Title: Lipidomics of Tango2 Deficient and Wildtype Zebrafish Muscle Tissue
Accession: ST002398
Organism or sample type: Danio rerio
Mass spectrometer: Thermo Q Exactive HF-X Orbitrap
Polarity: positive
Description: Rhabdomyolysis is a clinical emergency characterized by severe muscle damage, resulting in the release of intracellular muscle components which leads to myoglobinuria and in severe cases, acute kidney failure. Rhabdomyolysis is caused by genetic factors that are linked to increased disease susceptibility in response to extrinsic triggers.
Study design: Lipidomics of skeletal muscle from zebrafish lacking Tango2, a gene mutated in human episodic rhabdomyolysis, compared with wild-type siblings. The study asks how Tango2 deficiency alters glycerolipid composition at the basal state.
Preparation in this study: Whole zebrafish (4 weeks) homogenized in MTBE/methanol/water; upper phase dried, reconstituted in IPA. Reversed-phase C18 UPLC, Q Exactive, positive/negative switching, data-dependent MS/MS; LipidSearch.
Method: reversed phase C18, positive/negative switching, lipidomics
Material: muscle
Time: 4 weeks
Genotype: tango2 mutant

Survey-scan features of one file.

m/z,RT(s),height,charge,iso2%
1715.5066,881,8.7e6,1,-
1690.4945,881,6.9e6,-,-
954.7601,881,4.2e6,-,-
782.7236,882,2.7e7,1,-
714.6192,882,1.3e7,-,-
851.7496,882,1.2e7,-,-
1741.5226,882,9.9e6,1,-
655.5659,884,2.6e7,1,-
595.4724,884,2.0e7,1,-
825.7306,884,1.2e7,1,-
916.7968,884,1.0e7,-,-
1704.5109,884,9.0e6,-,-
840.7110,884,8.2e6,-,-
955.7691,884,7.5e6,-,-
327.2895,884,7.5e6,-,-
881.7076,884,7.3e6,-,-
1678.4942,884,6.9e6,-,-
986.8206,884,6.6e6,-,-
915.7415,884,5.1e6,-,-
890.7241,884,5.1e6,-,-
651.5352,885,8.4e7,1,-
369.3518,885,7.4e7,1,-
1000.8330,885,6.7e7,1,-
933.7898,885,5.5e7,1,-
559.4722,885,4.7e7,1,-
953.8154,885,4.5e7,1,11
919.7743,885,3.9e7,-,-
891.7409,885,3.6e7,1,-
637.5193,885,3.4e7,-,-
865.7254,885,3.2e7,1,-
653.5494,885,2.7e7,-,-
638.5224,885,2.5e7,-,-
928.8063,885,2.1e7,-,-
1050.8491,885,2.0e7,1,-
839.7107,885,9.0e6,-,-
678.5534,885,8.3e6,-,-
341.3052,885,8.1e6,-,-
665.5992,885,8.0e6,-,-
942.7608,885,7.6e6,-,-
533.4565,885,6.4e6,-,-
916.7431,885,6.1e6,-,-
970.7862,885,6.1e6,-,-
817.7297,885,6.0e6,-,-
613.5193,886,6.9e7,1,-
895.7727,886,5.8e7,-,-
617.5506,886,4.5e7,-,-
959.8052,886,2.2e7,-,-
942.8134,886,9.5e6,-,-
679.5652,886,9.2e6,-,-
1767.5381,886,8.2e6,1,84
941.7581,886,6.3e6,-,-
929.7566,888,2.4e7,1,-
313.2737,888,1.7e7,-,-
917.7546,888,1.3e7,1,-
1756.5415,888,1.1e7,-,-
1029.8642,888,7.3e6,-,-
559.5091,888,6.9e6,-,-
701.6193,888,5.9e6,-,-
962.8177,889,8.2e7,1,-
585.4882,889,4.3e7,1,-
615.5350,889,3.6e7,-,-
1026.8497,889,3.0e7,1,-
339.2895,889,2.2e7,-,-
988.8346,889,1.9e7,1,-
1730.5242,889,1.3e7,-,-
1717.5189,889,1.1e7,1,-
945.7852,889,1.0e7,-,-
1743.5327,889,1.0e7,1,-
681.5804,889,7.6e6,-,-
641.5502,889,6.1e6,-,-
1014.8469,889,6.0e6,-,-
853.7263,890,3.9e7,1,-
618.5538,890,2.2e7,-,-
1691.5056,890,1.1e7,1,-
827.7102,890,1.1e7,1,-
1666.4979,890,7.2e6,-,-
570.5476,892,6.5e7,1,-
218.8207,892,2.6e7,-,-
1653.4928,892,1.4e7,1,62
831.7430,893,2.8e7,-,-
930.8129,893,7.8e6,-,-
1628.4834,893,7.4e6,-,-
1705.5239,894,3.0e7,1,68
839.7481,894,2.5e7,1,-
1679.5097,894,2.5e7,1,61
1757.5580,894,2.3e7,1,81
895.7163,894,1.3e7,1,-
869.7003,894,7.4e6,-,-
1731.5408,896,3.8e7,1,73
263.2371,896,1.1e7,-,-
813.7351,896,9.5e6,-,-
1770.5549,896,4.4e6,-,-
639.5341,897,1.1e7,-,-
905.7580,898,5.8e7,1,-
1783.5750,898,1.8e7,1,63
866.7668,898,1.6e7,-,-
921.7305,898,1.3e7,1,-
905.8097,898,8.2e6,-,-
1053.8678,898,6.2e6,-,-
940.8188,900,4.1e7,1,-
